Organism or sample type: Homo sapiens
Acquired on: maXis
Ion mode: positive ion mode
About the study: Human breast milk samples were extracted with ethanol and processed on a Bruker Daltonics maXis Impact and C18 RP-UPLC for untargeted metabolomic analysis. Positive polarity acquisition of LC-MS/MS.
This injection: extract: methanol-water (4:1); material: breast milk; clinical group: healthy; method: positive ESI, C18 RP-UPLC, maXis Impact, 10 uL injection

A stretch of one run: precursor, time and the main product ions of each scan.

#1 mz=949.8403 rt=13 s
138.055 = 0.22
168.065 = 0.14
186.076 = 0.13
204.086 = 1.00
205.089 = 0.07
305.078 = 0.05
350.150 = 0.05
365.106 = 0.12
366.138 = 0.35
388.109 = 0.15
439.149 = 0.14
439.653 = 0.07
447.134 = 0.06
512.195 = 0.19
519.663 = 0.07
520.156 = 0.07
534.169 = 0.05
550.166 = 0.06
609.703 = 0.18
610.207 = 0.10
610.699 = 0.05
621.207 = 0.07
629.201 = 0.10
629.705 = 0.09
694.740 = 0.08
702.228 = 0.17
702.733 = 0.06
756.245 = 0.12
772.215 = 0.07
775.258 = 0.12
775.762 = 0.06
876.295 = 0.12
876.800 = 0.06
877.312 = 0.10
878.321 = 0.06
949.832 = 0.10

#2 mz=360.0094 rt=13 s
85.030 = 0.12
97.032 = 0.08
110.977 = 0.08
131.018 = 0.07
146.021 = 0.08
152.024 = 0.15
153.028 = 0.11
158.996 = 0.12
161.025 = 0.19
170.033 = 0.22
170.996 = 0.18
177.005 = 0.14
182.033 = 0.56
182.995 = 0.11
185.012 = 0.08
189.006 = 0.20
191.039 = 0.90
195.018 = 0.10
200.043 = 0.39
201.007 = 0.25
203.022 = 0.08
207.016 = 0.07
213.007 = 0.08
219.017 = 0.29
231.015 = 0.08
237.028 = 0.20
243.019 = 0.09
261.028 = 0.75
263.060 = 0.20
272.065 = 0.29
279.039 = 1.00
281.070 = 0.15
297.050 = 0.10
321.047 = 0.21
344.088 = 0.09
353.089 = 0.10

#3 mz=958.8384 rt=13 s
138.054 = 0.05
168.066 = 0.04
321.049 = 0.06
365.101 = 0.05
366.141 = 0.09
374.108 = 0.10
381.078 = 0.09
386.092 = 0.04
446.112 = 0.04
447.136 = 1.00
448.137 = 0.07
512.190 = 0.05
617.694 = 0.37
618.192 = 0.21
618.695 = 0.11
876.297 = 0.04
892.260 = 0.06

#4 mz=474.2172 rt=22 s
86.097 = 0.31
132.075 = 0.09
132.101 = 1.00
133.105 = 0.15
145.046 = 0.04
163.059 = 0.08

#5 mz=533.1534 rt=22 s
182.032 = 0.12
191.039 = 0.39
200.044 = 0.26
261.028 = 0.14
263.059 = 0.27
272.064 = 0.53
273.069 = 0.04
279.040 = 0.08
281.070 = 0.24
321.050 = 0.16
323.081 = 0.06
332.087 = 0.05
344.087 = 0.13
353.091 = 0.49
354.097 = 0.05
362.096 = 1.00
363.065 = 0.05
363.097 = 0.08
381.069 = 0.08

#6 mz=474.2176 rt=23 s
85.030 = 0.04
86.096 = 0.31
127.040 = 0.05
132.075 = 0.12
132.101 = 1.00
133.061 = 0.04
133.103 = 0.10
145.048 = 0.04
251.064 = 0.04

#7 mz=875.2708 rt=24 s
362.096 = 1.00
363.098 = 0.09
533.155 = 0.13
533.654 = 0.05

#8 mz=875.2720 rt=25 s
362.097 = 1.00
363.098 = 0.07
533.153 = 0.11

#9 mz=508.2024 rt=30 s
103.055 = 0.04
120.080 = 1.00
121.082 = 0.12
138.055 = 0.04
149.059 = 0.06
166.086 = 0.70
167.089 = 0.09
204.083 = 0.06
261.018 = 0.04
365.102 = 0.29

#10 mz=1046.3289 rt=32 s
163.059 = 0.04
325.111 = 0.07
343.123 = 0.06
362.098 = 1.00
363.098 = 0.07
365.106 = 0.14
533.151 = 0.44
533.657 = 0.22
702.225 = 0.07

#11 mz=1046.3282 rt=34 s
163.063 = 0.05
325.112 = 0.04
343.122 = 0.05
362.096 = 1.00
363.098 = 0.10
365.106 = 0.18
533.153 = 0.41
533.657 = 0.22
534.152 = 0.07

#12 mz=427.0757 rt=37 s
109.031 = 0.05
140.985 = 0.04
145.020 = 0.06
146.024 = 0.05
146.999 = 0.06
158.997 = 0.14
161.001 = 0.04
161.024 = 0.06
169.993 = 0.06
170.970 = 0.05
171.002 = 0.04
173.013 = 0.05
177.005 = 0.09
180.986 = 0.04
182.994 = 0.05
185.015 = 0.10
189.008 = 0.08
194.993 = 0.04
197.002 = 0.05
201.007 = 0.24
203.023 = 0.14
204.030 = 0.04
204.087 = 0.06
207.021 = 0.09
213.006 = 0.10
219.015 = 0.09
244.147 = 0.04
258.989 = 0.07
261.027 = 0.42
263.029 = 0.05
279.039 = 1.00
280.045 = 0.10
297.058 = 0.11
321.043 = 0.07
408.230 = 0.04
